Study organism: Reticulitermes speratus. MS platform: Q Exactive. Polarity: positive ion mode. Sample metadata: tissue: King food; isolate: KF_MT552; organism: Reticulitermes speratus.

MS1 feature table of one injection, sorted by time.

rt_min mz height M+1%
32.14 468.304 8.8e4 -
32.14 357.236 7.4e4 -
32.14 476.306 6.7e4 -
32.14 506.297 6.5e4 -
32.14 520.334 6.5e4 -
32.14 288.217 6.3e4 -
32.14 490.318 5.0e4 -
32.14 235.137 4.4e4 -
32.14 355.284 4.4e4 -
32.18 341.109 1.3e5 -
32.18 563.165 1.2e5 -
32.18 278.160 1.1e5 -
32.18 466.265 9.7e4 -
32.18 447.397 6.5e4 -
32.18 394.207 5.6e4 -
32.18 287.074 5.0e4 -
32.18 325.178 4.4e4 -
32.21 536.111 2.3e5 -
32.21 536.041 1.8e5 -
32.21 725.557 1.5e5 -
32.21 536.016 1.3e5 -
32.21 304.197 1.1e5 -
32.21 598.540 9.1e4 -
32.21 413.266 7.7e4 -
32.21 376.196 7.4e4 -
32.21 446.290 7.4e4 -
32.21 533.341 6.4e4 -
32.21 269.063 6.3e4 -
32.21 762.219 5.8e4 -
32.21 458.162 4.6e4 -
32.24 364.196 7.2e4 -
32.24 428.410 6.7e4 -
32.27 401.262 5.8e4 -
32.27 336.238 5.4e4 -
32.27 406.207 4.8e4 -
32.27 324.202 4.5e4 -
32.30 716.565 1.1e5 -
32.34 762.504 2.3e5 46
32.34 603.465 7.3e4 -
32.34 522.291 5.2e4 -
32.34 330.008 5.1e4 -
32.37 390.212 8.1e4 -
32.37 246.170 6.3e4 -
32.37 524.307 4.3e4 -
32.40 304.303 1.2e5 21
32.40 394.404 1.1e5 -
32.40 770.511 1.0e5 46
32.40 715.575 8.5e4 -
32.40 540.499 6.6e4 -
32.40 260.149 5.7e4 -
32.40 891.529 4.8e4 -
32.40 719.630 4.8e4 -
32.40 411.383 4.2e4 -
32.43 385.220 5.2e4 -
32.43 281.100 4.1e4 -
32.47 510.488 1.5e5 43
32.47 702.508 5.9e4 -
32.47 458.421 5.1e4 -
32.47 329.121 5.0e4 -
32.49 340.063 5.1e4 -
32.49 322.186 5.0e4 -
32.53 528.463 2.3e5 28
32.53 332.207 8.4e4 -
32.53 728.523 5.9e4 -
32.53 283.226 4.2e4 -
32.56 287.237 7.1e4 -
32.56 516.463 4.8e4 -
32.56 533.419 4.1e4 -
32.59 712.489 1.9e5 31
32.59 661.528 9.4e4 -
32.59 354.115 4.3e4 -
32.63 728.462 5.7e4 -
32.63 454.426 4.8e4 -
32.66 664.492 4.6e4 -
32.69 304.298 8.4e4 -
32.69 667.516 6.6e4 -
32.69 494.297 4.1e4 -
32.73 304.192 1.7e5 -
32.73 784.585 1.6e5 47
32.73 885.546 6.1e4 -
32.76 598.541 9.6e4 26
32.76 411.362 5.5e4 -
32.76 432.223 4.4e4 -
32.79 287.237 7.6e4 -
32.85 318.263 4.1e4 -
32.88 728.522 1.0e5 56
32.88 662.500 9.0e4 44
32.92 534.489 1.0e5 -
32.92 276.144 6.0e4 -
32.92 394.243 4.6e4 -
32.95 904.592 2.2e5 46
32.95 700.573 1.8e5 47
32.95 728.464 1.3e5 -
32.95 545.460 4.2e4 -
32.98 624.418 9.5e4 -
32.98 544.457 6.6e4 -
32.98 722.558 5.8e4 -
32.98 549.488 5.7e4 -
32.98 241.204 3.9e4 -
33.01 442.404 1.1e5 -
